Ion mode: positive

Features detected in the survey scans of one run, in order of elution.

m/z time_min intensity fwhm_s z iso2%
664.292 3.64 2.8e4 9 1 -
297.254 3.64 2.7e4 7 - -
155.154 3.65 5.8e4 20 - -
177.669 3.65 5.5e4 4 - -
279.243 3.65 3.4e4 13 - -
295.165 3.67 1.9e5 7 1 -
222.065 3.67 1.6e5 8 - -
147.080 3.67 8.9e4 9 - -
429.134 3.67 8.2e4 10 - -
129.070 3.67 4.4e4 8 - -
471.147 3.67 3.6e4 8 - -
393.113 3.67 2.8e4 7 - -
129.139 3.67 2.7e4 9 - -
458.087 3.67 2.6e4 13 - -
225.112 3.69 2.1e5 9 1 -
167.646 3.69 1.5e5 10 2 -
189.091 3.69 1.4e5 9 1 -
203.223 3.69 1.4e5 9 - -
466.192 3.69 6.5e4 7 - -
277.227 3.69 5.7e4 8 1 -
139.018 3.69 5.7e4 79 - -
168.654 3.69 4.5e4 8 - -
112.112 3.69 3.9e4 8 - -
487.121 3.69 3.4e4 9 1 -
521.184 3.69 2.9e4 7 - -
128.062 3.69 2.8e4 10 - -
331.102 3.69 2.7e4 7 - -
143.085 3.69 2.6e4 7 - -
457.134 3.69 2.6e4 6 - -
351.109 3.69 2.5e4 8 - -
256.085 3.70 1.3e5 6 - -
493.155 3.70 1.3e5 7 1 -
388.194 3.70 9.3e4 9 1 -
413.142 3.70 7.3e4 7 1 -
404.168 3.70 7.1e4 9 1 -
366.212 3.70 6.9e4 10 1 -
144.175 3.70 3.0e4 12 - -
475.145 3.70 2.8e4 6 - -
258.082 3.70 2.8e4 6 - -
598.234 3.72 2.4e5 7 1 -
406.171 3.72 1.2e5 7 1 -
603.189 3.72 7.4e4 7 1 -
283.175 3.72 6.4e4 6 - -
300.202 3.72 5.5e4 6 - -
600.286 3.72 3.2e4 13 1 -
262.165 3.72 2.6e4 9 - -
424.218 3.74 2.2e5 11 1 -
428.153 3.74 8.1e4 8 - -
619.163 3.74 7.4e4 7 1 -
244.118 3.74 3.8e4 11 - -
238.594 3.74 2.6e4 5 - -
353.319 3.74 2.6e4 12 - -
127.039 3.75 2.9e5 28 - -
445.147 3.75 2.6e5 10 1 6
429.173 3.75 2.6e5 9 1 -
467.189 3.75 2.5e5 7 1 -
455.153 3.75 1.6e5 7 1 -
227.128 3.75 1.3e5 9 1 17
444.127 3.75 1.3e5 9 - -
247.133 3.75 1.1e5 7 1 -
209.117 3.75 1.1e5 11 1 -
256.154 3.75 5.8e4 17 - -
262.594 3.75 4.6e4 7 - -
245.138 3.75 3.1e4 8 - -
379.136 3.75 2.9e4 7 - -
191.106 3.75 2.9e4 13 - -
242.081 3.75 2.8e4 7 - -
462.233 3.77 2.1e5 8 1 -
427.196 3.77 6.3e4 7 1 -
399.369 3.77 6.1e4 13 - -
431.150 3.77 4.9e4 18 - -
517.155 3.77 4.4e4 12 1 -
365.121 3.77 3.4e4 6 - -
296.270 3.77 3.1e4 8 - -
312.265 3.79 1.2e5 7 1 -
163.075 3.79 1.0e5 8 - -
360.165 3.79 5.2e4 6 1 -
318.155 3.81 8.5e4 7 1 -
565.276 3.81 8.2e4 8 - -
567.291 3.81 6.4e4 7 1 -
593.270 3.81 6.3e4 7 1 -
605.307 3.81 5.5e4 5 1 -
121.065 3.81 4.8e4 8 - -
274.165 3.81 4.1e4 22 - -
480.208 3.81 3.2e4 6 - -
339.084 3.81 2.9e4 8 - -
566.271 3.82 8.7e4 5 1 -
367.100 3.82 3.0e4 7 - -
539.137 3.82 2.7e4 11 - -
323.110 3.82 2.7e4 7 - -
534.182 3.84 2.1e5 6 1 -
342.176 3.84 1.6e5 7 1 -
118.065 3.84 1.2e5 9 - -
115.054 3.84 7.0e4 7 - -
485.250 3.84 4.6e4 5 1 -
347.131 3.84 4.6e4 7 - -
461.228 3.84 4.5e4 4 - -
436.182 3.84 4.4e4 7 1 26
263.139 3.84 3.2e4 7 - -
555.111 3.84 2.8e4 13 - -
130.065 3.84 2.5e4 9 - -
905.256 3.86 2.7e5 6 1 10
513.245 3.86 2.2e5 6 1 -
298.213 3.86 2.0e5 7 1 -
392.192 3.86 1.9e5 11 1 -
370.171 3.86 1.7e5 8 1 -
217.155 3.86 1.3e5 7 - -
193.097 3.86 1.1e5 9 - -
143.073 3.86 8.2e4 7 - -
295.129 3.86 7.8e4 6 1 -
117.070 3.86 3.6e4 7 - -
227.106 3.86 3.5e4 6 - -
146.060 3.86 3.4e4 9 - -
363.105 3.86 3.2e4 8 - -
148.076 3.86 3.2e4 9 - -
177.102 3.86 2.9e4 9 - -
230.139 3.87 1.6e5 10 1 -
305.066 3.87 1.5e5 7 1 -
212.128 3.87 1.4e5 9 1 -
165.102 3.87 1.3e5 10 1 -
391.100 3.87 9.2e4 9 1 -
769.303 3.87 7.6e4 6 1 -
375.126 3.87 5.1e4 9 - -
332.134 3.87 4.4e4 7 - -
268.238 3.87 4.1e4 7 - -
596.318 3.87 3.8e4 9 1 -
136.076 3.87 3.6e4 9 - -
463.158 3.87 2.6e4 7 - -
626.229 3.89 2.7e5 7 1 -
647.158 3.89 1.8e5 7 1 -
582.239 3.89 8.9e4 8 1 -
535.236 3.89 4.2e4 7 - -
551.210 3.89 2.6e4 8 - -
430.148 3.91 2.7e5 13 - -
598.334 3.91 2.3e5 9 1 -
631.184 3.91 2.3e5 7 1 -
172.175 3.91 1.3e5 8 2 -
436.218 3.91 6.6e4 18 1 19
554.343 3.91 4.4e4 5 - -
130.159 3.93 2.0e5 14 - -
374.145 3.93 2.0e5 7 1 -
414.174 3.93 2.0e5 13 1 -
177.055 3.93 1.6e5 8 - -
278.106 3.93 9.2e4 6 - -
474.174 3.93 8.3e4 9 1 -
238.594 3.93 4.4e4 8 2 -
419.131 3.93 3.9e4 10 - -
395.074 3.93 3.1e4 7 - -
199.029 3.93 2.5e4 81 - -
257.186 3.94 1.6e5 9 1 -
398.202 3.94 1.2e5 10 1 -
401.385 3.94 6.8e4 7 1 -
432.199 3.94 6.8e4 6 - -
458.200 3.94 6.7e4 10 1 -
189.127 3.94 6.6e4 8 - -
416.226 3.94 6.5e4 7 1 -
195.065 3.94 6.3e4 8 - -
647.194 3.94 5.9e4 7 - -
169.977 3.94 5.7e4 81 - -
487.207 3.94 5.6e4 6 1 -
119.049 3.94 5.4e4 6 - -
589.189 3.94 4.7e4 21 1 -
357.116 3.94 4.4e4 10 - -
631.220 3.94 4.4e4 7 - -
203.544 3.94 3.7e4 6 - -
379.100 3.94 2.9e4 7 - -
351.065 3.94 2.6e4 8 - -
307.177 3.96 2.9e5 7 1 -
147.044 3.96 2.7e5 7 1 -
165.055 3.96 2.1e5 7 1 -
349.089 3.96 1.6e5 7 1 -
277.129 3.96 5.2e4 6 - -
522.218 3.96 4.1e4 7 - -
462.191 3.96 4.1e4 9 - -
508.202 3.96 3.0e4 9 - -
360.129 3.96 3.0e4 6 - -
349.071 3.96 2.7e4 8 - -
193.122 3.96 2.6e4 8 - -
193.086 3.98 7.9e4 7 - -
411.105 3.98 7.5e4 7 - -
502.240 3.98 6.9e4 8 1 -
390.176 3.98 6.4e4 8 - -
364.269 3.98 4.4e4 11 - -
318.227 3.98 3.6e4 6 - -
133.065 3.98 3.2e4 6 - -
466.113 3.98 2.8e4 5 - -
376.160 3.98 2.6e4 5 - -
557.127 3.99 1.2e5 7 1 -
352.160 3.99 1.0e5 6 - -
541.153 3.99 8.6e4 8 1 -
226.078 3.99 8.6e4 6 - -
395.131 3.99 8.2e4 7 1 -
437.160 3.99 6.0e4 6 - -
573.302 3.99 5.0e4 7 1 -
497.312 3.99 4.4e4 7 1 -
230.175 3.99 4.2e4 12 - -
191.070 3.99 3.7e4 7 - -
145.065 3.99 3.0e4 8 - -
446.178 3.99 3.0e4 7 - -
388.160 3.99 2.9e4 6 - -
295.165 4.01 2.2e5 7 1 -
344.228 4.01 1.4e5 6 1 -
465.103 4.01 8.3e4 8 - -
795.195 4.01 4.4e4 6 - -
573.215 4.01 4.3e4 22 1 -
373.089 4.01 3.9e4 6 - -
365.157 4.01 3.0e4 6 - -
403.126 4.01 2.5e4 5 - -
627.156 4.03 1.7e5 6 1 -
303.050 4.03 7.6e4 7 - -
366.177 4.03 7.4e4 7 - -
889.261 4.03 6.2e4 7 1 -
1336.144 4.03 5.4e4 10 - -
327.201 4.03 4.2e4 7 - -
258.254 4.03 3.7e4 7 - -
811.169 4.03 3.3e4 7 1 -
611.160 4.03 3.2e4 8 - -
583.131 4.03 2.6e4 5 - -
587.210 4.04 7.7e4 8 1 -
571.236 4.04 7.0e4 10 1 -
549.281 4.04 6.6e4 8 1 -
144.066 4.04 5.2e4 16 - -
377.108 4.04 4.7e4 7 - -
226.547 4.04 4.3e4 11 - -
566.208 4.04 4.2e4 8 - -
249.048 4.04 3.7e4 7 - -
122.081 4.04 3.2e4 13 - -
295.085 4.04 2.9e4 10 - -
207.138 4.06 1.4e5 10 1 -
568.260 4.06 1.2e5 21 1 -
415.081 4.06 9.0e4 14 - -
1335.143 4.06 7.8e4 10 3 -
654.260 4.06 7.7e4 8 1 -
470.169 4.06 6.1e4 6 - -
619.163 4.06 6.0e4 8 1 -
541.113 4.06 4.2e4 15 - -
1336.478 4.06 3.6e4 13 - -
760.179 4.06 3.5e4 6 2 -
238.055 4.08 1.8e5 15 - -
353.087 4.08 1.4e5 11 - -
684.234 4.08 1.2e5 7 1 -
525.139 4.08 9.7e4 7 1 -
672.163 4.08 9.0e4 7 2 -
214.180 4.08 7.0e4 7 - -
434.238 4.08 6.8e4 8 - -
408.180 4.08 6.8e4 9 - -
477.139 4.08 6.5e4 7 1 -
738.323 4.08 6.0e4 7 1 -
635.137 4.08 4.7e4 8 - -
688.302 4.08 3.4e4 8 - -
420.222 4.08 3.4e4 7 - -
181.049 4.09 2.4e5 9 - -
149.096 4.09 1.7e5 7 - -
391.115 4.09 9.3e4 12 2 -
337.187 4.09 8.9e4 7 - -
117.033 4.09 8.6e4 7 - -
145.101 4.09 8.3e4 9 - -
474.281 4.09 8.2e4 8 1 -
543.150 4.09 8.2e4 7 1 -
118.065 4.09 8.1e4 12 - -
158.060 4.09 6.6e4 7 - -
107.049 4.09 5.4e4 7 - -
551.822 4.09 5.3e4 6 2 -
575.152 4.09 4.9e4 7 2 -
585.113 4.09 4.4e4 12 - -
400.160 4.09 4.3e4 6 - -
849.210 4.09 4.1e4 7 2 -
762.249 4.09 4.1e4 7 - -
298.162 4.09 3.7e4 6 - -
353.168 4.09 3.6e4 9 - -
145.028 4.09 3.5e4 9 - -
585.202 4.09 3.0e4 9 - -
689.191 4.09 3.0e4 21 - -
483.128 4.09 2.7e4 7 - -
588.077 4.09 2.7e4 11 - -
386.144 4.09 2.6e4 7 - -
163.645 4.09 2.6e4 9 - -
372.129 4.11 2.8e5 7 1 -
436.181 4.11 2.6e5 6 1 -
745.210 4.11 2.6e5 6 2 -
559.110 4.11 2.5e5 6 2 -
337.092 4.11 1.9e5 8 1 -
568.163 4.11 1.8e5 8 2 -
186.055 4.11 1.6e5 8 - -
394.244 4.11 1.4e5 9 1 -
731.179 4.11 1.3e5 8 1 -
733.155 4.11 1.2e5 10 1 -
543.135 4.11 1.2e5 6 2 -
559.123 4.11 7.7e4 11 1 -
751.166 4.11 7.6e4 10 1 -
797.194 4.11 6.8e4 8 1 -
762.109 4.11 6.4e4 11 - -
1116.204 4.11 6.2e4 8 1 36
457.111 4.11 5.7e4 9 1 -
763.116 4.11 5.4e4 8 - -
752.199 4.11 5.3e4 7 2 -
1334.809 4.11 3.9e4 14 - -
370.113 4.11 3.9e4 8 - -
357.053 4.11 3.5e4 9 - -
796.187 4.11 3.3e4 21 - -
665.291 4.11 3.1e4 8 - -
162.436 4.11 2.7e4 8 - -
570.275 4.11 2.5e4 22 - -
374.076 4.12 2.9e5 11 2 -
160.141 4.12 2.5e5 3 - -
264.147 4.12 1.9e5 9 2 -
534.182 4.12 8.7e4 6 1 -
379.247 4.12 3.5e4 6 - -
153.018 4.12 3.3e4 12 - -
458.234 4.12 3.2e4 6 - -
555.111 4.12 3.2e4 7 - -
539.137 4.12 2.8e4 7 - -
769.239 4.12 2.7e4 7 - -
382.062 4.12 2.7e4 9 - -
941.265 4.12 2.6e4 8 - -
353.207 4.12 2.6e4 6 - -
273.076 4.14 1.6e5 11 - -
355.095 4.14 8.0e4 7 1 -
404.155 4.14 7.9e4 7 - -
232.191 4.14 7.8e4 8 - -
555.292 4.14 6.6e4 4 2 -
321.192 4.14 4.5e4 6 - -
572.331 4.14 4.2e4 6 2 -
409.111 4.14 3.8e4 6 - -
708.606 4.14 3.7e4 4 - -
558.154 4.14 3.6e4 12 - -
244.118 4.14 3.6e4 11 - -
238.557 4.14 3.4e4 14 - -
779.161 4.14 3.2e4 9 - -
413.207 4.14 3.1e4 7 - -
474.260 4.16 2.6e5 7 1 -
548.302 4.16 2.1e5 5 2 -
320.243 4.16 1.9e5 7 1 -
720.289 4.16 1.6e5 6 2 -
386.241 4.16 1.1e5 6 2 -
435.242 4.16 9.9e4 6 2 -
178.676 4.16 5.8e4 3 - -
207.065 4.16 5.2e4 8 - -
565.341 4.16 4.7e4 5 2 -
258.194 4.16 3.3e4 10 - -
177.664 4.16 3.1e4 7 - -
734.766 4.16 2.8e4 4 2 -
225.076 4.16 2.7e4 9 - -
353.317 4.17 1.6e5 9 1 19
370.228 4.17 5.5e4 5 2 -
133.101 4.17 5.0e4 10 - -
354.341 4.17 4.8e4 8 - -
241.107 4.17 4.7e4 7 - -
383.265 4.17 4.3e4 7 2 -
169.153 4.17 2.8e4 6 - -
336.301 4.19 2.5e5 11 1 -
146.125 4.19 1.2e5 9 - -
435.129 4.19 6.9e4 11 1 -
355.264 4.19 6.2e4 12 - -
351.408 4.19 6.2e4 12 - -
296.270 4.19 5.5e4 10 - -
781.223 4.19 4.4e4 13 - -
470.123 4.19 4.2e4 7 - -
373.183 4.19 3.9e4 10 - -
177.854 4.19 3.7e4 10 - -
335.317 4.19 3.6e4 11 - -
176.485 4.19 3.5e4 10 - -
258.206 4.19 3.5e4 8 - -
519.299 4.19 3.4e4 5 - -
439.055 4.19 3.1e4 9 - -
457.200 4.19 2.6e4 5 - -
557.152 4.21 2.5e5 11 - -
271.096 4.21 2.1e5 8 1 24
208.170 4.21 1.1e5 9 - -
338.317 4.21 4.0e4 10 - -
558.144 4.21 4.0e4 10 - -
540.017 4.21 3.4e4 7 - -
262.217 4.21 3.2e4 7 - -
249.196 4.21 2.8e4 10 - -
161.149 4.22 2.5e5 7 2 -
325.139 4.22 1.6e5 7 1 -
177.164 4.22 1.5e5 8 2 -
374.144 4.22 1.3e5 7 1 -
688.191 4.22 6.8e4 11 - -
177.161 4.22 6.6e4 9 - -
177.173 4.22 6.0e4 9 - -
475.211 4.22 5.3e4 10 - -
635.248 4.22 5.1e4 6 - -
298.285 4.22 4.1e4 9 - -
345.239 4.22 3.7e4 6 - -
613.169 4.22 2.8e4 9 - -
281.259 4.24 2.8e5 9 1 -
353.338 4.24 2.2e5 9 1 -
353.342 4.24 8.6e4 7 1 -
372.262 4.24 5.0e4 8 2 -
210.185 4.24 3.6e4 8 - -
147.133 4.24 2.6e4 10 - -
596.255 4.26 8.5e4 9 1 -
354.175 4.26 7.9e4 7 - -
355.353 4.26 3.7e4 9 - -
466.278 4.26 3.5e4 5 2 -
533.370 4.26 3.2e4 8 - -
267.189 4.26 2.9e4 9 - -
343.176 4.26 2.8e4 6 - -
388.254 4.27 1.5e5 6 1 -
